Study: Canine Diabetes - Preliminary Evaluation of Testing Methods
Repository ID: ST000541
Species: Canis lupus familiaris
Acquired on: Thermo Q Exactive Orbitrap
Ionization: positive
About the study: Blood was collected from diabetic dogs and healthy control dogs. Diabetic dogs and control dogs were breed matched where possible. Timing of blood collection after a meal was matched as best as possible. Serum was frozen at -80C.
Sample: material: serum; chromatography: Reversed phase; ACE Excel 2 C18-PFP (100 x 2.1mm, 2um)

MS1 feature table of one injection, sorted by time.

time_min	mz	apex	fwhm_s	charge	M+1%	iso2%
0.65	125.0319	1.9e5	5	-	-	-
0.65	839.3395	1.8e5	1	-	-	-
0.65	907.3264	1.8e5	2	2	132	-
0.65	668.8685	1.3e6	2	1	14	-
0.65	974.8123	1.2e6	2	1	19	-
0.65	736.8563	9.4e5	2	1	12	-
0.65	804.8429	7.7e5	2	-	-	-
0.65	676.8562	4.5e5	2	-	-	-
0.65	710.8490	3.8e5	2	2	45	-
0.65	642.8616	3.5e5	2	-	-	-
0.65	608.8692	3.2e5	2	-	-	-
0.65	635.3764	3.0e5	2	-	-	-
0.65	771.3512	2.7e5	1	-	-	-
0.65	778.8377	2.7e5	1	-	-	-
0.65	601.3829	2.6e5	2	-	-	-
0.65	786.8232	2.5e5	1	-	-	-
0.65	737.3577	2.5e5	2	2	46	-
0.65	167.0674	2.5e5	5	-	-	-
0.65	532.8933	2.3e5	2	-	-	-
0.65	880.8186	2.2e5	1	-	-	-
0.65	854.8109	2.0e5	2	-	-	-
0.65	846.8247	1.7e5	1	-	-	-
0.65	922.7970	1.6e5	1	-	-	-
0.66	514.8742	5.6e5	2	1	7	-
0.66	582.8610	4.0e5	2	1	21	-
0.66	650.8480	3.4e5	1	-	-	-
0.66	744.8429	3.3e5	2	-	-	-
0.66	718.8358	2.9e5	2	-	-	-
0.66	258.8991	2.4e5	2	-	-	-
0.66	108.9486	2.0e5	3	-	-	-
0.66	574.8740	1.9e5	2	-	-	-
0.66	160.9677	5.5e5	3	-	-	-
0.66	629.8602	4.8e5	1	-	-	-
0.66	697.8483	4.3e5	1	-	-	-
0.66	139.0363	3.1e5	5	-	-	-
0.66	765.8337	3.0e5	1	-	-	-
0.66	901.8080	1.8e5	1	-	-	-
0.66	760.8201	1.2e6	1	-	-	-
0.66	828.8083	8.1e5	1	-	-	-
0.66	558.8558	7.4e5	1	-	-	-
0.66	626.8433	6.4e5	1	-	-	-
0.66	694.8305	5.2e5	1	-	-	-
0.66	663.8545	4.9e5	1	-	-	-
0.66	105.0422	3.7e5	4	-	-	-
0.66	595.8669	3.7e5	1	-	-	-
0.66	561.8719	2.5e5	1	-	-	-
0.66	165.0520	2.5e5	5	-	-	-
0.66	123.0414	2.3e5	5	-	-	-
0.67	614.8167	1.3e6	1	-	-	-
0.67	490.8684	1.1e6	1	-	-	-
0.67	548.8271	1.0e6	1	-	-	-
0.67	682.8048	9.1e5	1	-	-	-
0.67	616.8142	8.7e5	1	-	-	-
0.67	750.7926	8.0e5	1	-	-	-
0.67	368.8703	7.9e5	1	-	-	-
0.67	684.8017	7.5e5	1	-	-	-
0.67	436.8575	5.7e5	1	-	-	-
0.67	740.7634	4.6e5	1	-	-	-
0.67	742.7602	4.3e5	1	-	-	-
0.67	370.8678	3.4e5	1	-	-	-
0.67	504.8450	3.1e5	1	-	-	-
0.67	438.8544	2.4e5	1	-	-	-
0.67	121.0371	1.9e5	5	-	-	-
0.67	480.8398	1.3e6	1	-	-	-
0.67	604.7881	8.5e5	1	-	-	-
0.67	606.7851	8.2e5	1	-	-	-
0.67	300.8832	6.6e5	2	-	-	-
0.67	672.7758	5.8e5	1	-	-	-
0.67	674.7727	5.3e5	1	-	-	-
0.67	414.8490	4.0e5	1	-	-	-
0.67	732.7317	3.9e5	1	-	-	-
0.67	426.8289	3.7e5	2	-	-	-
0.67	800.7184	3.0e5	1	-	-	-
0.67	730.7339	2.7e5	1	-	-	-
0.67	608.7842	2.4e5	1	-	-	-
0.67	302.8800	2.2e5	2	-	-	-
0.67	482.8362	2.2e5	1	-	-	-
0.67	494.8167	2.1e5	1	-	-	-
0.67	734.7288	1.9e5	1	-	-	-
0.67	858.6786	1.8e5	1	-	-	-
0.67	536.8009	9.9e5	1	-	-	-
0.67	538.7983	9.8e5	1	-	-	-
0.67	596.7566	9.2e5	2	-	-	-
0.67	169.0943	8.9e5	5	1	8	-
0.67	594.7593	6.0e5	2	-	-	-
0.67	664.7437	5.9e5	1	-	-	-
0.67	203.2225	5.8e5	5	-	-	-
0.67	346.8616	5.8e5	2	-	-	-
0.67	472.8080	5.6e5	2	-	-	-
0.67	722.7029	4.8e5	1	-	-	-
0.67	656.7125	4.4e5	2	-	-	-
0.67	259.0638	4.2e5	1	-	-	-
0.67	662.7475	4.2e5	1	-	-	-
0.67	177.0604	4.1e5	1	-	-	-
0.67	652.7188	3.8e5	2	-	-	-
0.67	540.7957	3.5e5	1	-	-	-
0.67	327.0508	3.4e5	4	-	-	-
0.67	598.7547	3.3e5	2	-	-	-
0.67	790.6917	3.1e5	1	-	-	-
0.67	155.0787	3.0e5	1	-	-	-
